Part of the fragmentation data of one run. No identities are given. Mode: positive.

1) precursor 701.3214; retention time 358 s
M/Z	Relative intensity
184.0727	1000
521.5165	54
560.4628	504
699.3286	124

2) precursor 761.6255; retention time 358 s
M/Z	Relative intensity
184.0738	324
703.5717	1000

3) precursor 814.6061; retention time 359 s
M/Z	Relative intensity
184.0741	156
628.5340	34
629.5400	127
756.5506	1000
814.5989	200

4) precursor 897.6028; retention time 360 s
M/Z	Relative intensity
184.0736	199
703.5717	1000
897.5985	192

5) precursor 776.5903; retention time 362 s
M/Z	Relative intensity
184.0733	290
591.5331	232
635.5024	96
718.5353	1000

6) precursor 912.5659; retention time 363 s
M/Z	Relative intensity
184.0731	121
718.5342	1000
912.5641	438

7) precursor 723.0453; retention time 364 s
M/Z	Relative intensity
184.0748	77
264.2764	25
346.0158	23
502.4892	17
502.5057	54
503.4940	29
520.5016	33
521.5228	20
631.5510	22
682.4655	18
693.0029	35
693.5104	50
718.5336	29
723.0495	1000

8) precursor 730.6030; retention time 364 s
M/Z	Relative intensity
125.0004	58
184.0734	1000
313.2737	31
601.5178	345
728.1891	84

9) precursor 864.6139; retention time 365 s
M/Z	Relative intensity
184.0734	112
522.5226	166
540.5347	299
628.5342	172
679.5609	33
804.5081	59
806.5653	1000
847.5338	32

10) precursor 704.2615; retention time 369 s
M/Z	Relative intensity
184.0735	1000
185.0757	121
563.4940	34

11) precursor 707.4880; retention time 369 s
M/Z	Relative intensity
124.9999	34
184.0735	1000
185.0766	281
577.5162	55
578.5212	693
705.2722	56

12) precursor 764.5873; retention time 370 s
M/Z	Relative intensity
184.0733	45
337.2737	65
339.2896	38
623.5001	1000
706.5370	228

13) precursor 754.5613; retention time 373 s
M/Z	Relative intensity
146.9816	162
184.0734	77
549.4866	288
571.4680	715
613.5085	162
695.4584	1000
752.1275	34

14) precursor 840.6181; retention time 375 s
M/Z	Relative intensity
184.0734	138
655.5589	152
782.5667	1000
840.6133	282

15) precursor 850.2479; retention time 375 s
M/Z	Relative intensity
223.0624	36
267.0011	44
281.0535	104
297.0813	40
341.0171	130
355.0684	463
371.1007	300
429.0845	172
445.1187	183
503.1064	65
519.1389	30
616.5342	40
815.2109	192
850.2505	1000

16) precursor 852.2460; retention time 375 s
M/Z	Relative intensity
341.0143	71
355.0667	266
356.0711	146
357.0697	204
371.0980	212
372.1019	90
373.0988	153
429.0921	77
431.0844	62
445.1209	71
447.1166	115
794.5626	264
817.2205	90
852.2437	1000

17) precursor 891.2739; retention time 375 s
M/Z	Relative intensity
184.0713	68
342.3044	88
343.3117	48
629.5472	267
630.5484	565
631.5554	1000
830.5198	65
831.5246	247
832.5866	136
833.5827	499
891.2794	204

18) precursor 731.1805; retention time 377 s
M/Z	Relative intensity
125.0017	33
184.0726	1000
185.0754	118
706.5889	38
707.5376	59
727.5872	31
728.5031	48
729.5693	50

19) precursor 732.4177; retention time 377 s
M/Z	Relative intensity
86.0978	50
124.9999	110
184.0729	1000
184.8520	58
184.8651	42
184.9623	81
185.0686	91
185.1687	75
478.3260	33
494.3202	32
496.3362	74
549.4830	39
603.5314	156
730.2047	203

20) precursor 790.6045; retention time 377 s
M/Z	Relative intensity
184.0737	178
605.5475	92
649.5156	44
732.5507	1000
790.5986	174

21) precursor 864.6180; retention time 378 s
M/Z	Relative intensity
184.0727	102
624.5019	43
630.5541	54
679.5625	52
806.5663	1000
864.6109	233

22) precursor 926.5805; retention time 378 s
M/Z	Relative intensity
184.0733	117
732.5500	1000
926.5778	192

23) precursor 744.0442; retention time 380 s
M/Z	Relative intensity
146.9815	34
184.0739	1000
476.3095	31
549.4882	47
571.4672	127
572.4690	83
601.5151	31
602.5163	110
695.4613	160
696.4573	123
732.5476	900
733.5546	705
734.5593	38
744.0416	276

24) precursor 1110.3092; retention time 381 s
M/Z	Relative intensity
184.0725	178
572.4736	47
696.4584	82
720.5607	83
721.5518	113
732.5447	899
733.5550	690
734.5441	71
734.5673	100
754.5333	609
755.5415	546
756.5379	135
756.5646	55
1110.3202	1000

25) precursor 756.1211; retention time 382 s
M/Z	Relative intensity
184.0731	1000
185.0761	34
571.4694	44
572.4725	102
695.4584	40
696.4659	110
697.4613	50
732.5516	194
733.5557	157
734.5578	166
735.5559	110
754.5290	164

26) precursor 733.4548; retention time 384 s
M/Z	Relative intensity
86.0989	31
125.0012	76
184.0743	1000
185.0769	414
731.2015	115

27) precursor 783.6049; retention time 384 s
M/Z	Relative intensity
125.0007	50
184.0740	1000
185.0769	302
781.0588	85

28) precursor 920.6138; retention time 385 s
M/Z	Relative intensity
643.5621	1000
903.5948	131
920.6176	123

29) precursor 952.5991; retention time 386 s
M/Z	Relative intensity
184.0735	105
758.5649	1000
952.5911	210

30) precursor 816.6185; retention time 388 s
M/Z	Relative intensity
184.0735	152
631.5594	71
758.5663	1000
816.6161	149

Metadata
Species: Homo sapiens
Sample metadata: method: positive mode QTOF; material: cultured liver cells; strain: Huh-7
Dataset: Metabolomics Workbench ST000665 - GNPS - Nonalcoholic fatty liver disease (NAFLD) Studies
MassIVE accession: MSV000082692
